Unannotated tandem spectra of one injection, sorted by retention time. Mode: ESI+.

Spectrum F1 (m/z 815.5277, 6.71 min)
Tall (above 40% of base peak):
537.3890, 538.3926
Medium (10-40%):
351.9257, 539.3943, 382.9795, 129.9896
Short (below 10%):
184.8886, 297.1950, 301.0746, 570.0353, 377.2286, 302.2119, 303.1092, 538.2023, 350.0278, 221.0967, 634.3380, 299.1850

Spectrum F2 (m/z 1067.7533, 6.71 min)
Tall (above 40% of base peak):
553.3725, 537.3929, 555.3668, 554.3710, 551.4024, 300.8640, 299.1368, 385.1794, 971.6562, 271.0895
Medium (10-40%):
537.2192, 266.0046, 552.4343, 413.7857, 263.1943, 494.5526, 555.2725, 1065.6812

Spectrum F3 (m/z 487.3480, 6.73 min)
Tall (above 40% of base peak):
431.2917, 227.1934, 229.1810, 319.1447, 269.0028, 268.0928, 353.1703, 481.0269, 207.2108, 155.0652, 199.0948, 311.2928, 131.0812, 232.1735, 142.1076, 485.4153, 145.0985, 225.9441

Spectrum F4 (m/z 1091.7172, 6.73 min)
Tall (above 40% of base peak):
577.3329, 579.3324, 409.1447, 578.3356
Medium (10-40%):
242.9543, 240.9594, 580.3264, 580.3432, 538.3904, 411.1475, 222.9503
Short (below 10%):
919.6358, 456.7980, 321.0355, 537.3932, 329.1133, 259.0967, 442.9641

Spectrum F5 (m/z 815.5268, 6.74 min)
Tall (above 40% of base peak):
537.3920
Medium (10-40%):
538.3968, 539.3918, 397.7136, 247.1999, 495.3232, 301.1356, 450.3000, 423.4738
Short (below 10%):
782.1760, 299.2161, 299.8534, 369.2002, 473.5045, 304.1944, 409.1791, 303.1678, 537.3163

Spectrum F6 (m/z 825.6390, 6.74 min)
Tall (above 40% of base peak):
311.2555, 537.3887, 538.3920, 540.4011, 226.9624, 144.0046, 216.9786
Medium (10-40%):
739.3162, 548.0640, 257.9478, 312.2520, 781.4525, 727.9305, 823.5469, 483.1770, 475.7680, 536.2095, 539.3783

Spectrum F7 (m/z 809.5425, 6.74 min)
Tall (above 40% of base peak):
537.3962, 540.3860, 538.3895, 539.4016
Medium (10-40%):
534.8807, 573.4479, 495.3454, 370.6626, 470.1150, 325.1964, 345.1963, 133.8300, 216.2317, 807.5051, 159.0838, 329.1205, 765.7307, 788.4620

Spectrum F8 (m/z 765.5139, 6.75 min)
Tall (above 40% of base peak):
250.1686, 339.6570, 177.1102, 262.8491, 498.0069, 247.0216, 693.3756, 744.6838, 761.2761, 763.5018, 334.2570, 644.9244, 300.1292, 270.9716, 369.1926, 529.3231, 763.3973, 251.1271

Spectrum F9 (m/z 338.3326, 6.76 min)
Tall (above 40% of base peak):
253.0155, 175.1187, 128.1445, 176.1447, 180.9505, 216.9875, 217.1429
Medium (10-40%):
149.1169, 162.1308, 209.8839, 144.9615, 188.1042, 295.2494, 213.1433, 234.9911, 297.2363, 91.0571, 211.1286

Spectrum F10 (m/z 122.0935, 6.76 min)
Tall (above 40% of base peak):
107.0780, 106.0700, 108.0760
Medium (10-40%):
122.0959, 108.1091

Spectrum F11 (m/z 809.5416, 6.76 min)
Tall (above 40% of base peak):
537.3942, 548.3950, 287.0849, 540.4073, 295.1878, 538.3949, 157.9686, 394.2323, 92.9797, 134.9398, 166.1624, 221.1352, 537.4461, 237.1862, 329.1061, 400.2581, 217.9796, 226.9475

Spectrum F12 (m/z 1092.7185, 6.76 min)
Tall (above 40% of base peak):
577.3348, 578.3346, 579.3298
Medium (10-40%):
409.1474, 538.3820, 240.9634, 580.3291
Short (below 10%):
411.1427, 214.2169, 107.9643, 391.1204, 291.2038, 220.1005, 577.4921, 345.3443, 549.4255, 490.2951, 540.3796

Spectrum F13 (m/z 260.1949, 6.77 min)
Tall (above 40% of base peak):
244.1696, 245.1747
Medium (10-40%):
230.1511
Short (below 10%):
229.1449, 228.1375, 217.1470, 214.1178, 203.1284, 235.1186, 204.1356, 174.0981

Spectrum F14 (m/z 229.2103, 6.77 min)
Tall (above 40% of base peak):
197.1030, 195.1081, 145.0817, 158.0956, 102.9889, 189.0499, 143.0654, 119.0840, 171.1019
Medium (10-40%):
183.8563, 186.1221, 179.9077

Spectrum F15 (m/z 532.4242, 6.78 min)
Tall (above 40% of base peak):
143.0159, 403.1757, 386.1762, 216.9815
Medium (10-40%):
273.1778, 161.0236, 404.1819, 385.1748, 137.1313, 396.9954, 105.9941, 235.0011, 182.9964, 95.0835, 138.0909, 144.0124, 218.9062, 299.2643

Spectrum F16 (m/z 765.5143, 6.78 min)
Tall (above 40% of base peak):
537.3991, 249.1501, 538.3940, 250.1187, 180.9477, 250.1805, 223.2119, 532.8318, 685.5935, 219.0151, 285.1725, 431.7920, 225.1878, 587.3388, 579.2487
Medium (10-40%):
194.9961, 677.3943, 211.8956

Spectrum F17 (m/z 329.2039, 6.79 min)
Tall (above 40% of base peak):
180.9388, 134.9398, 228.9819, 51.9687, 118.0654, 260.8296, 182.0928, 230.9982, 233.0022, 128.9727, 162.9411, 144.9379, 237.9438, 152.9976, 191.9922, 195.0823, 246.9777, 268.0928

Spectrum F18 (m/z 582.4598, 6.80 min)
Tall (above 40% of base peak):
368.3506, 311.2936
Medium (10-40%):
369.3534, 123.1163, 102.0919, 312.2961, 394.3619
Short (below 10%):
328.3179, 115.0364, 313.3031, 349.2050, 370.3525, 119.8889, 213.8759, 484.9500, 225.1457, 329.3188, 579.6745

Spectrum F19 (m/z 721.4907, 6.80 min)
Tall (above 40% of base peak):
685.4558, 719.9770, 419.2448, 174.0665, 279.1277, 494.7647, 664.3971, 352.8894, 405.1344, 366.2000, 525.2891, 624.9880, 658.2549, 260.1804, 329.0985, 332.1203, 574.3675, 368.3398

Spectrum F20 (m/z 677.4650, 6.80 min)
Tall (above 40% of base peak):
537.3975, 97.0576, 537.3018, 666.3687, 385.7105, 517.2208, 216.9901, 374.3076, 675.4020, 385.9612, 275.7065, 426.1933, 161.0806, 238.8994, 557.3423, 675.7059, 412.0179, 495.2673

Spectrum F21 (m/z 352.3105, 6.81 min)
Tall (above 40% of base peak):
161.1362, 197.1084, 159.0309, 148.0647, 121.1037, 162.0039, 151.1076, 184.8993, 195.1016, 99.0641, 133.0623
Medium (10-40%):
223.0481, 213.0733, 211.1312, 135.1178, 97.0439, 142.9438, 188.1449

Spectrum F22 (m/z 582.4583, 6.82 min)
Tall (above 40% of base peak):
368.3532, 311.2927
Medium (10-40%):
369.3537, 312.2965, 102.0895, 394.3642, 123.1155
Short (below 10%):
395.3734, 163.1511, 370.3615, 276.3415, 368.4011, 313.3080, 155.1840, 166.1520, 349.8749, 109.0797, 144.0645

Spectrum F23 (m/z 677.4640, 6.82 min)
Tall (above 40% of base peak):
537.3847, 279.8299, 467.1373, 552.8875, 131.0879, 133.0826, 261.1413, 539.3986, 407.2646, 615.1550, 659.3536, 329.3261, 617.3389, 625.8344, 346.0138, 571.6614, 403.1368, 538.3912

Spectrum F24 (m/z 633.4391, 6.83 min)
Tall (above 40% of base peak):
537.4037, 437.2392, 420.1338, 595.5042, 237.8393, 366.0668, 325.2716, 630.5986, 395.8024, 320.8641
Medium (10-40%):
174.9736, 243.0241, 167.0280, 205.9290, 240.1501, 547.2531, 609.5304, 214.9164

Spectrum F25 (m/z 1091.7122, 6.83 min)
Tall (above 40% of base peak):
577.3330, 579.3317
Medium (10-40%):
409.1493, 578.3318, 580.3379, 411.1441, 240.9546, 537.3984, 242.9545
Short (below 10%):
410.1448, 249.2411, 45.9129, 339.1800, 346.3285, 227.7816, 393.8368, 378.8693, 385.1753

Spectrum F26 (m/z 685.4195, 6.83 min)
Tall (above 40% of base peak):
537.3999, 173.0858, 609.1276, 338.2276, 356.1237, 519.2554, 315.7966, 539.4911, 431.7627, 462.2718, 518.1131, 261.1606, 226.0756, 266.9402, 429.0498, 184.8994, 683.4449
Medium (10-40%):
184.1099

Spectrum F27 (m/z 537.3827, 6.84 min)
Tall (above 40% of base peak):
369.2058, 216.9897, 317.1954, 218.8767, 405.1907, 385.1762, 162.9714
Medium (10-40%):
200.1014, 254.0879, 403.2020, 395.6560, 117.0532, 530.4132, 190.0884, 236.0043, 420.7094, 511.3218, 135.0970

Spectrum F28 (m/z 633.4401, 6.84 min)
Tall (above 40% of base peak):
437.2138, 145.1008, 110.0652, 607.1448, 201.1219, 414.9728, 243.7632, 202.1620, 587.6088, 157.1765, 393.1973, 189.0252, 631.3937, 347.2182, 288.2731, 153.0197, 242.9528, 392.8106

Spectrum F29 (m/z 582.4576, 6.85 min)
Tall (above 40% of base peak):
368.3527
Medium (10-40%):
311.2895, 123.1181, 312.2939, 369.3487, 74.0324, 200.0001, 219.0210, 172.9418, 221.0697, 109.0984
Short (below 10%):
102.0942, 241.9673, 311.2189, 368.3019, 313.1496, 329.3190, 370.3394

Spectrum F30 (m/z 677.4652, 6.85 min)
Tall (above 40% of base peak):
537.3982, 126.9464, 657.3417
Medium (10-40%):
101.0591, 380.6731, 572.4519, 675.4908, 192.8066, 547.3557, 203.0006, 289.0602, 403.1460, 159.9283, 329.1059, 525.2962, 531.9500, 201.0034, 224.8742

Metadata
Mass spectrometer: maXis
Preparation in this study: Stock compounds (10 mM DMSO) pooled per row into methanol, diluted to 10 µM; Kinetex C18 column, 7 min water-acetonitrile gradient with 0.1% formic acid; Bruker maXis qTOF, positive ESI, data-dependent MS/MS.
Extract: methanol
Run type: standard
Dose: 10 µM
Data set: NIH Pharmacologically Active Library
